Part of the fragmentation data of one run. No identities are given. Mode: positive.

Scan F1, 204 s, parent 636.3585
# large, >50%
420.2314, 110.0716, 294.1790, 205.1176, 209.0908, 252.1094, 363.2088
# medium, 15-50%
208.1067, 588.3506, 183.1492, 420.7288, 169.1320, 393.2160, 415.2520, 322.1768, 334.1859, 448.2260, 298.1740, 365.2154, 392.2272, 379.1703, 560.3515, 181.0937, 323.1874, 224.1142, 561.3461, 159.1124, 589.3448, 449.2304, 265.1254, 468.7498, 380.1737, 206.1202, 306.1984, 211.1427, 434.2469

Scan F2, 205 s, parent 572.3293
# large, >50%
183.1497
# medium, 15-50%
110.0712, 252.1069, 211.1457, 308.1860, 365.2024, 205.1183, 365.7061, 282.1809, 519.2690, 308.6898, 478.3046, 450.3143, 212.1466, 334.1859, 379.1703, 118.0847, 351.2153, 169.1378, 405.2181, 224.1187, 380.1675, 212.1096, 413.7693
# small, <15%
141.1059, 380.2309, 283.1794, 159.1122, 291.1328, 379.2373, 449.2308, 184.1530, 561.2463, 479.3112, 490.3047, 229.1421

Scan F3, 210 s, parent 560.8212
# large, >50%
226.1185
# medium, 15-50%
183.1142, 200.1366, 436.2506, 408.2571, 441.2374, 183.1502, 198.1234, 440.2400, 129.1125, 389.9617, 325.1894, 47.9081, 354.1744
# small, <15%
97.8906, 212.1027, 153.1018, 84.0485, 101.0674, 395.2395, 158.1181, 191.0839, 458.2684, 187.1385, 424.1935, 86.0984, 169.8721, 241.0833, 372.1863, 359.0092, 212.1345, 330.0081, 435.2314, 228.1283, 318.9153, 149.0897

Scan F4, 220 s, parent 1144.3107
# large, >50%
138.0553, 366.1380, 186.0756, 204.0869, 168.0659
# medium, 15-50%
126.0547, 286.1777, 512.1949, 292.1073, 274.0946, 287.1843, 367.1439, 183.1519, 205.0911
# small, <15%
144.0641, 133.0605, 275.0925, 136.0752, 110.0710, 731.2701, 350.1435, 969.4536, 201.1245, 399.1895, 139.0604, 171.0704, 213.1101, 96.0433, 256.0834, 277.1529, 944.3646, 610.3304, 206.0891, 98.0621, 1128.2244, 387.1929

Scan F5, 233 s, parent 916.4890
# large, >50%
345.1688, 226.1139
# medium, 15-50%
333.0541, 183.1458, 198.1165, 659.0861, 781.3997, 555.3105, 144.0612, 298.0807
# small, <15%
356.1766, 115.0825, 296.0782, 436.2439, 328.1441, 374.6510, 385.0349, 129.1056, 101.0687, 84.0428, 355.0343, 780.4001, 664.4004, 239.9768, 288.0896, 156.1035, 865.5040, 355.2325, 582.3360, 126.0507, 311.0734, 696.3978, 91.0403, 139.0639, 231.0904, 278.1395

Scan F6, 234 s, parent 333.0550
# large, >50%
333.0544
# small, <15%
149.0617, 187.1444, 231.0056, 271.0443, 249.0934, 185.0726, 254.9058, 331.1778, 100.1113, 230.0519, 253.0336, 193.0118, 202.1057, 255.0518, 228.9978, 313.1895, 304.0162, 155.1017, 135.0495, 212.0250, 230.8576, 289.1803, 156.0687, 298.9667, 296.8532, 312.0753, 141.0705, 266.1867, 274.0996, 285.1616, 234.8738

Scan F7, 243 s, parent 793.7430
# large, >50%
213.0874, 339.2025
# medium, 15-50%
211.1470, 183.1495, 185.0932, 284.1262, 763.9258, 104.1068, 169.1331, 514.1818, 764.9241, 443.1400, 129.1016, 203.0682, 755.4373, 285.1289, 231.0589, 486.1888, 328.1116, 86.0985, 104.0524
# small, <15%
228.1714, 716.7236, 764.4257, 298.1766, 340.2044, 230.1154, 185.0562, 266.1141, 331.2266, 141.1014, 755.4033, 242.1525, 197.1319, 410.2317, 136.0735

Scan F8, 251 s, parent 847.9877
# large, >50%
570.2853, 213.1600, 520.7528, 620.3235, 231.1702, 428.2163
# medium, 15-50%
185.1653, 129.1015, 86.0976, 619.8214, 227.1748, 521.2554, 326.2437, 676.8599, 492.2409, 512.7769, 570.7860, 732.8990, 442.7219, 183.1488, 676.3647, 620.8236, 713.3630, 782.9470, 811.4326, 571.2910, 812.4277, 211.1471, 226.1232, 199.1830, 492.7515, 557.2939, 119.0492, 220.1095, 733.9135, 568.3138

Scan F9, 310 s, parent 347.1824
# large, >50%
226.2169
# medium, 15-50%
227.2217
# small, <15%
261.1443, 347.1801, 295.2363, 141.1262, 237.1008, 75.9714, 228.2212, 117.0687, 151.1186, 113.1002, 106.0736, 156.1374, 183.0683, 135.1216, 107.0493, 207.1355, 176.1104, 122.0569, 163.9859, 185.1004, 101.0250, 215.1012, 224.1298, 110.0701, 125.0975, 94.0699, 119.0932, 149.0996, 152.9742, 145.0640, 147.1159, 174.1007, 319.1217, 160.1168

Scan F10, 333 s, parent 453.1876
# large, >50%
453.1840
# small, <15%
133.0668, 134.0656, 109.1067, 259.1063, 135.0669, 367.1265, 355.1780, 135.0900, 298.0025, 353.1429, 392.9314, 255.9259, 158.0658, 226.0742, 243.0546, 146.0976, 305.8987, 321.1168, 418.8515, 394.1775, 156.8858, 215.0340, 248.9336, 303.1167, 219.9266, 280.1227, 317.1643, 173.0582, 301.8893, 318.9488, 326.1052, 356.1414, 305.0787, 335.2104, 393.0851

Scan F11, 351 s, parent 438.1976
# large, >50%
438.1954
# medium, 15-50%
303.1189
# small, <15%
200.1013, 121.0926, 221.0841, 389.2210, 120.0906, 261.1072, 412.8527, 429.4224, 212.1669, 381.1721, 91.0541, 157.0754, 232.9103, 95.0869, 399.7983, 429.3441, 159.0873, 81.0167, 150.0552, 355.1898, 235.9539, 305.1487, 147.1063, 348.1815, 135.0786, 176.1422, 251.0776, 205.0696, 333.8039, 116.9957, 238.0652, 362.9341, 435.3747, 343.8368

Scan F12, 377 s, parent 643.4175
# large, >50%
333.2054
# medium, 15-50%
334.2047, 335.2163
# small, <15%
367.1777, 450.9744, 93.0702, 126.0219, 475.3185, 351.0208, 552.8629, 315.1963, 333.6689, 389.0246, 403.0598, 258.9561, 132.9911, 431.9384, 190.9210, 487.8907, 293.2451, 337.2400, 220.1066, 278.0718, 472.2076, 331.1966, 399.0749, 161.0918, 365.2344, 369.1749, 402.8962, 413.0624, 427.0566, 432.0417, 355.1820, 406.2268, 526.7518

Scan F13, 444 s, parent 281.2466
# large, >50%
149.0232
# medium, 15-50%
220.8794, 150.0277
# small, <15%
226.8928, 219.0514, 115.0574, 151.0229, 200.9254, 121.0681, 236.8777, 63.0700, 124.0898, 203.8920, 92.8935, 219.1339, 200.8718, 219.8790, 242.9075, 135.1174, 223.2017, 135.9691, 170.9956, 217.9937, 228.9041, 241.2682, 109.0669, 174.0478, 202.0399, 121.0272, 122.0326, 169.8071, 206.1006, 208.8925, 231.9033, 179.1061, 201.0439

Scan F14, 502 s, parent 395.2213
# large, >50%
174.9905, 189.0061
# medium, 15-50%
116.9733, 170.9947, 173.0115, 131.0010, 176.9863, 158.9941, 185.0116, 167.0378, 177.0043, 181.0519, 191.0007, 145.0154, 184.9856, 199.0275, 156.9804, 153.0215, 143.0013, 157.0146, 203.0231, 209.0860, 118.9706, 349.1914, 187.0276
# small, <15%
160.9915, 175.9935, 195.0687, 367.1987, 331.1766, 187.0051, 171.0299, 201.0220, 313.1670, 148.9652, 152.9955

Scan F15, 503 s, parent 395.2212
# large, >50%
174.9899, 189.0068
# medium, 15-50%
176.9858, 131.0008, 173.0104, 177.0082, 145.0169, 142.9998, 116.9760, 187.0265, 184.9878, 126.9659, 170.9975, 156.9800, 181.0536, 199.0281, 178.9999, 185.0134, 167.0394, 157.0157, 331.1825, 209.0842, 333.1675, 148.9697, 199.0035, 349.1823
# small, <15%
158.9973, 132.9960, 191.0025, 98.9603, 191.0237, 183.0458, 118.9758, 229.0709, 195.0681, 313.1666

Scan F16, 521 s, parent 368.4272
# large, >50%
368.4268
# small, <15%
145.1031, 159.1169, 199.1502, 143.0944, 77.0412, 157.0288, 149.1337, 366.1027, 126.9728, 109.1008, 332.6661, 93.0695, 95.0890, 150.0218, 213.1719, 116.9862, 351.3097, 157.1035, 191.0185, 268.3141, 303.2709, 88.0523, 324.3294, 167.1021, 118.9806, 131.0843, 160.1228, 226.2162, 227.1740, 105.0662, 150.1290, 184.8888, 287.9470, 171.9628, 160.9918

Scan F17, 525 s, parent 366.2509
# large, >50%
174.9869, 86.0677, 101.0616, 187.1452, 137.0969, 149.1297, 144.0969, 95.0991, 321.2118, 165.0503, 364.1074, 107.0820, 156.0937, 212.0176, 221.0972, 121.0998, 143.0845, 93.0707, 183.1906, 298.8801, 141.0658, 131.0893, 303.2228, 184.0876, 214.2638, 189.0211, 224.1492, 233.1574, 145.0219, 325.7846, 199.0746, 114.9818, 191.0130, 270.1148, 359.2420
# medium, 15-50%
147.1144

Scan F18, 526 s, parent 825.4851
# large, >50%
305.9827
# medium, 15-50%
825.4821
# small, <15%
184.0743, 104.1088, 306.9841, 206.0551, 307.9796, 541.4793, 648.4828, 430.1132, 108.0861, 288.9859, 707.5265, 58.0440, 284.0008, 285.0034, 278.8387, 119.0241, 291.0794, 821.5994, 744.3668, 649.4857

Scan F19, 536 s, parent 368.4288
# large, >50%
368.4278
# small, <15%
124.0891, 324.3283, 109.0641, 79.0540, 325.2118, 110.0691, 279.1250, 164.0919, 309.9622, 174.9874, 342.2456, 186.9718, 121.1044, 136.0983, 175.1163, 329.2384, 99.0833, 217.1255, 135.1155, 333.2043, 146.9943, 209.0789, 366.3993, 170.8729, 157.0992, 239.2130, 336.2957, 140.1281, 159.0085, 241.1662, 251.2404, 233.0759, 303.1960, 326.1624, 191.0053

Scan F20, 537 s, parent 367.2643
# large, >50%
365.1075
# medium, 15-50%
109.1013, 93.0861, 145.1154, 329.2422, 305.0873, 190.9857, 283.1709, 150.1001, 309.1467, 151.1149, 177.1765, 306.2978, 316.1094, 326.1331, 148.1218, 365.2808, 155.1466, 185.0519, 193.1649, 174.1021, 312.1423, 365.2182, 345.2487, 221.1123, 367.2601, 233.2245, 247.1075, 89.1208, 127.0784, 201.0402, 228.1162, 191.1808, 311.1247, 328.1970, 257.1985

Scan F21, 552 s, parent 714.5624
# large, >50%
262.2577
# medium, 15-50%
263.2588, 516.4874, 534.4941, 504.4849, 250.2581
# small, <15%
280.2715, 535.4959, 264.2644, 184.0775, 517.4882, 696.5486, 518.5009, 272.2627, 575.5060

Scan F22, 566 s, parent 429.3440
# large, >50%
429.3429
# small, <15%
317.2245, 183.9774, 305.1903, 427.3625, 211.1335, 165.0965, 287.1532, 141.0540, 103.9575, 184.8972, 229.1478, 177.0264, 121.1041, 95.0871, 149.0424, 158.9715, 307.9469, 363.2492, 343.1761, 388.1599, 358.2164, 365.1165, 143.9944, 244.9132, 111.9830, 212.1427, 111.0782, 241.2252, 346.3335, 312.3158, 360.0623, 387.1826, 355.1716, 391.3623, 170.9689

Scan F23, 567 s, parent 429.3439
# large, >50%
429.3423
# medium, 15-50%
365.1091
# small, <15%
420.0914, 317.2162, 245.0813, 153.0221, 145.0697, 291.1999, 158.9658, 187.0185, 291.0538, 427.3111, 184.9846, 345.9638, 184.9197, 125.1361, 135.1204, 301.1512, 233.0886, 228.9072, 263.0796, 383.2994, 157.0192, 266.9272, 244.9475, 289.1949, 107.9723, 180.0352, 216.1689, 123.1163, 265.1439, 307.1173, 329.1465, 233.0036, 319.2359, 126.0964

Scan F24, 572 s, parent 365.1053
# large, >50%
365.1057
# medium, 15-50%
157.0986
# small, <15%
86.1003, 91.0540, 139.0628, 245.1532, 135.0808, 203.0306, 184.0745, 227.2056, 150.0283, 319.2176, 132.9843, 149.1336, 110.1014, 273.2206, 160.1898, 181.9216, 303.3107, 95.0851, 203.0504, 236.0117, 147.0893, 335.3198, 347.0966, 123.0383, 303.2400, 143.0812, 267.1547, 189.1672, 295.2195, 119.0862, 245.0599, 313.8068, 126.0978, 317.0229

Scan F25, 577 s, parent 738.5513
# large, >50%
738.5513
# small, <15%
111.0800, 184.0733, 284.8107, 502.8813, 717.3118, 294.2849, 635.7190, 341.2177, 350.2436, 363.1884, 412.9178, 451.3259, 580.6076, 729.0671, 105.0710, 165.8012, 594.8237, 109.1007, 170.0230, 358.2238, 577.5093, 420.1800, 471.3537, 576.5082, 736.4047, 47.9881, 119.0864, 203.0546, 236.2535, 302.8235, 261.0722, 512.3248, 736.8545, 131.0318, 265.0734

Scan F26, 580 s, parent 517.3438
# large, >50%
363.1710, 307.1084, 251.0470
# medium, 15-50%
364.1763
# small, <15%
419.2357, 365.1020, 308.1098, 420.2325, 365.1806, 471.4169, 381.1787, 515.3618, 380.9311, 252.0519, 307.1638, 302.3280, 166.9262, 187.1192, 427.3848, 477.3005, 147.1157, 154.0256, 497.2164, 125.1329, 179.0718, 363.2543, 136.1177, 215.0455, 248.2345, 191.0691, 191.9109, 458.3405, 459.4051, 495.2852, 514.2569, 210.1819

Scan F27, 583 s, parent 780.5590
# large, >50%
87.0453
# medium, 15-50%
203.1286, 175.1341, 117.0908, 417.2352
# small, <15%
394.2686, 101.0630, 532.9610, 145.0831, 159.1474, 184.0783, 162.9109, 354.9835, 359.0964, 482.7932, 204.1282, 233.1754, 427.9403, 166.1289, 88.0464, 232.1613, 322.2115, 603.4053, 778.2780, 216.9360, 415.0323, 261.1724, 486.2149, 573.4819, 423.2121, 341.1987, 605.7221, 158.9719, 401.3018, 426.7897, 584.3917

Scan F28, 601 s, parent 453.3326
# large, >50%
187.0371
# medium, 15-50%
453.3332, 188.0439
# small, <15%
147.0871, 277.0805, 127.0761, 369.1294, 206.0586, 352.1990, 219.1877, 315.1925, 145.1264, 111.1197, 415.0894, 166.1237, 254.1200, 113.0961, 323.1471, 411.1823, 295.2060, 413.2592, 366.1108, 107.0875, 229.0643, 161.0970, 265.1022, 223.1728, 195.1357, 207.1357, 389.3897, 172.0973, 284.8104, 184.8908, 451.3633, 129.0888, 364.1849

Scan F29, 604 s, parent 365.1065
# large, >50%
365.1051
# medium, 15-50%
184.8892
# small, <15%
347.0900, 202.0063, 90.9781, 121.1097, 97.1016, 101.0729, 198.0031, 305.2245, 254.2051, 155.0858, 305.1307, 226.9568, 273.1892, 345.2863, 123.0382, 221.2285, 345.0791, 135.1177, 303.2378, 127.0168, 252.1145, 206.1524, 209.1314, 231.0539, 308.1731, 363.2628, 145.1046, 157.1012, 219.1431, 190.8851, 173.0059, 225.0442, 161.0967, 257.2218

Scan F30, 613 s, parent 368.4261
# large, >50%
368.4244
# medium, 15-50%
184.8877
# small, <15%
127.1515, 109.1005, 97.0665, 324.3370, 296.2827, 103.9389, 114.0918, 127.0775, 303.2279, 95.0811, 158.9645, 173.0977, 179.0668, 171.0013, 172.0896, 275.1909, 232.0888, 185.8898, 215.1509, 237.1248, 297.1216, 210.1333, 301.1718, 301.0786, 309.1445, 274.1433, 306.1992, 151.1079, 205.0382, 232.9830, 301.1959, 326.3426, 182.8909, 265.1406

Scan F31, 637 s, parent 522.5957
# large, >50%
522.5961
# small, <15%
264.2705, 270.3249, 265.2795, 137.0934, 277.3081, 139.1141, 177.0954, 177.1139, 263.1437, 293.9156, 55.9619, 168.1071, 199.1519, 123.0778, 236.2404, 271.3167, 173.0973, 332.2214, 363.2854, 406.3503, 297.8924, 387.2150, 252.2689, 319.7962, 341.2972, 483.1637, 506.5144, 270.1713, 283.1648, 299.3483, 409.8922, 462.2875, 476.2672, 489.4586, 477.2872

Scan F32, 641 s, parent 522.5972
# large, >50%
522.5958
# small, <15%
270.3116, 179.0692, 298.3414, 220.0740, 271.1265, 285.2696, 479.3004, 278.0437, 271.3085, 465.2823, 520.2968, 151.0745, 240.2631, 179.1437, 520.2156, 195.0936, 382.3408, 297.3473, 86.0800, 121.0989, 225.2175, 460.2620, 268.2668, 477.5699, 279.1187, 341.3011, 474.3001, 503.1828, 217.0998, 221.1458, 510.2079, 286.1096, 398.3957, 227.1964, 255.1378

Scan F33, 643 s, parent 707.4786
# large, >50%
639.4962, 640.4987
# medium, 15-50%
641.5026, 291.2356
# small, <15%
705.4747, 247.2032, 111.0816, 157.1222, 264.2702, 564.8304, 292.2241, 303.1716, 495.2896, 661.4731, 503.9185, 319.2630, 177.1167, 475.3607, 663.4839, 133.0838, 277.2153, 247.2612, 292.2886, 113.1358, 183.1700, 309.2799, 390.2519, 496.2664, 642.5256, 269.2505, 640.6877, 660.4714, 325.2114, 552.3243, 205.1087, 248.2531

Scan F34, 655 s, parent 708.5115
# large, >50%
607.3906, 551.3291, 495.2662, 663.4543
# medium, 15-50%
608.3932, 552.3315, 664.4576, 496.2699, 439.2027
# small, <15%
609.3984, 553.3362, 497.2727, 665.4568, 440.2060, 383.1380

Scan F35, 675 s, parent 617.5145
# large, >50%
617.5104
# small, <15%
291.2352, 226.1503, 615.5322, 151.0754, 615.4996, 205.1217, 236.2451, 165.0901, 573.3658, 269.0993, 433.4168, 615.3523, 270.2484, 265.1454, 329.1764, 116.0841, 209.1154, 247.2030, 312.9885, 615.4406, 193.1202, 454.2628, 117.0564, 367.3724, 333.2390, 330.1978, 615.5884, 309.2647, 604.5027, 390.6948, 614.5192, 307.2805, 310.3214, 459.4294, 572.5284

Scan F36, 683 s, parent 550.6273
# large, >50%
550.6290
# small, <15%
415.2034, 181.0571, 492.1559, 123.0629, 315.2000, 205.0841, 311.3123, 111.1157, 153.1246, 269.1214, 288.7258, 167.0707, 413.0190, 139.1124, 548.6188, 325.1270, 243.1938, 296.3312, 327.1553, 547.3162, 513.2811, 547.6557, 279.1230, 369.7910, 403.1327, 207.1075, 133.0901, 461.2109, 377.2016, 281.2625, 391.1732, 530.5237

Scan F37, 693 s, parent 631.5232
# large, >50%
631.5240
# small, <15%
266.2934, 197.1225, 112.0831, 308.2665, 465.3196, 563.2905, 550.3211, 249.1618, 247.2108, 356.0578, 302.0611, 261.2345, 535.2192, 133.0869, 503.2483, 612.6082, 629.7749, 299.0663, 365.0373, 593.6324, 537.9913, 295.1226, 585.5193, 296.1480, 284.2859, 96.0932, 444.2228, 628.3938, 497.1886

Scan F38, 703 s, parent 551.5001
# large, >50%
551.5073, 219.2133
# medium, 15-50%
227.2080, 333.2581, 298.3425, 123.1306, 151.1447, 220.2122, 296.3194, 85.1014, 241.2527, 549.4919, 211.2059, 269.2407, 238.2303, 297.2680, 185.1662, 548.3927, 163.9702
# small, <15%
239.2392

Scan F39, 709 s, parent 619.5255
# large, >50%
619.5264
# medium, 15-50%
617.4158
# small, <15%
247.2047, 135.0830, 335.2685, 291.2312, 133.0919, 121.0683, 109.0256, 167.1472, 165.0949, 163.1062, 201.0807, 125.9883, 310.2874, 617.2582, 333.1535, 540.0120, 205.0777, 514.9108, 447.2499, 204.9809, 460.2534, 99.0743, 233.0251, 149.1261, 609.2294, 497.2430, 616.6755, 617.5144, 311.2867, 375.4495, 411.2781, 353.3557, 616.4534, 617.3569

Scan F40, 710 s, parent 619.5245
# large, >50%
619.5277
# medium, 15-50%
477.9957
# small, <15%
310.9337, 405.2493, 487.2230, 616.5867, 574.3812, 340.1855, 290.1959, 165.0949, 233.1768, 492.3349, 540.0022, 191.1096, 247.2076, 353.9426, 402.3055, 247.0521, 289.2586, 393.2184, 574.4221, 598.5120, 617.8954, 113.0620, 132.1030, 338.3512, 558.0814, 278.7103, 290.9244, 558.0015, 335.2558, 561.4205, 617.4169, 195.0992, 283.2620, 393.9783

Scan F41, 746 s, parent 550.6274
# large, >50%
550.6260
# small, <15%
471.3050, 548.2777, 147.1206, 113.1319, 510.2128, 321.1561, 394.8252, 473.3571, 538.8373, 199.0900, 427.2373, 491.3434, 321.1311, 445.2430, 548.3276, 275.9365, 489.2043, 449.2157, 239.0969, 299.3459, 312.1538, 541.5354, 547.3379, 298.3424, 507.4506, 355.0732, 472.3672, 447.1788, 494.5078, 268.2995, 355.1931, 499.9155

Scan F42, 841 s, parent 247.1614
# large, >50%
124.0845
# medium, 15-50%
148.0834
# small, <15%
107.0580, 125.0866, 165.1096

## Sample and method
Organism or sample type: Homo sapiens
Mass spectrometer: maXis
Study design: Untargeted LC-MS metabolomics of human breast milk samples to detect maternal drugs and dietary compounds in milk. The runs are milk samples from mothers plus blanks; there is no experimental group design.
Material: breast milk
Method: RPLC positive mode, maXis impact HD
Study: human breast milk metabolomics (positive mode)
